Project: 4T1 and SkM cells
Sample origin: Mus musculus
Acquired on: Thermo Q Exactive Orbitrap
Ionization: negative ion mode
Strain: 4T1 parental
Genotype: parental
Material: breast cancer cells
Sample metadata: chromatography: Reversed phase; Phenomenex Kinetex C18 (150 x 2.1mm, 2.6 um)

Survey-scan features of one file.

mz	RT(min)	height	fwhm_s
368.977	1.81	2.2e5	1
121.028	1.82	7.9e5	6
96.968	1.82	1.8e5	7
285.083	1.83	1.1e7	6
239.077	1.83	9.6e6	6
299.099	1.83	3.5e6	6
242.176	1.83	2.8e6	1
275.055	1.83	9.2e5	5
240.077	1.83	6.8e5	6
277.051	1.83	3.6e5	5
443.141	1.83	2.2e5	4
267.073	1.83	1.2e5	5
339.003	1.83	1.1e5	3
219.030	1.84	5.2e6	2
233.046	1.84	3.1e6	2
243.160	1.84	3.6e5	2
253.144	1.84	3.3e5	2
173.024	1.84	2.4e5	2
353.233	1.84	1.7e5	2
220.030	1.84	1.7e5	2
135.044	1.84	1.4e5	2
201.149	1.84	1.1e5	3
185.118	1.84	2.0e5	2
222.120	1.84	1.4e5	11
129.054	1.85	2.4e5	11
165.040	1.86	1.3e5	2
297.153	1.86	2.4e6	2
265.148	1.86	1.8e6	1
351.218	1.86	5.9e5	2
619.289	1.86	1.3e5	1
144.044	1.87	4.3e5	2
207.105	1.88	4.3e6	10
345.050	1.88	1.8e5	9
208.105	1.88	1.5e5	10
221.121	1.89	7.1e6	11
311.169	1.89	4.1e6	2
283.104	1.89	3.5e5	9
129.091	1.89	3.2e5	2
161.099	1.89	2.1e5	9
309.174	1.89	2.1e5	1
237.098	1.89	2.0e5	9
146.907	1.89	1.2e5	10
138.018	1.90	6.3e5	2
325.184	1.91	2.9e6	2
134.893	1.92	8.0e5	12
150.001	1.92	6.6e5	1
293.179	1.92	3.1e5	2
136.890	1.92	2.4e5	12
135.944	1.92	2.4e5	8
653.302	1.93	1.5e5	2
339.200	1.93	1.6e6	2
152.034	1.95	2.1e5	3
429.180	1.95	1.6e5	8
804.577	1.95	1.1e5	8
357.123	1.95	1.1e5	7
351.203	1.96	1.0e6	8
453.271	1.96	3.5e5	40
293.176	1.96	3.4e5	1
352.206	1.98	1.6e5	8
247.044	1.98	1.6e5	2
293.050	1.98	1.1e5	2
365.164	1.99	1.9e5	13
143.107	2.00	5.3e5	3
239.060	2.03	3.5e5	2
329.047	2.05	4.8e6	2
375.053	2.05	2.6e6	2
389.068	2.05	2.2e6	2
459.203	2.05	2.1e6	1
239.129	2.05	1.1e5	2
473.218	2.09	2.0e6	2
449.174	2.09	2.0e5	2
157.122	2.10	1.3e6	2
171.138	2.16	4.7e5	2
641.091	2.23	1.6e5	2
233.154	2.24	1.3e5	2
83.024	2.27	1.5e5	4
106.040	2.27	7.9e5	4
365.219	2.28	5.5e5	21
305.198	2.28	2.2e5	18
205.159	2.29	1.3e5	1
467.286	2.31	4.9e5	32
347.172	2.33	3.6e5	2
361.188	2.33	3.4e5	2
199.170	2.33	2.9e5	2
301.166	2.33	1.8e5	2
695.312	2.44	4.0e5	2
681.297	2.44	2.9e5	2
106.040	2.46	3.3e5	3
391.306	2.46	1.4e5	74
375.294	2.48	5.0e6	56
390.312	2.48	1.8e6	73
443.242	2.48	2.1e5	30
106.040	2.52	4.7e5	5
389.309	2.53	6.6e6	73
377.291	2.53	1.2e5	59
303.233	2.55	1.4e5	2
227.201	2.56	5.9e5	2
253.217	2.60	1.7e5	4
106.040	2.68	3.6e5	6
241.217	2.71	2.8e5	3
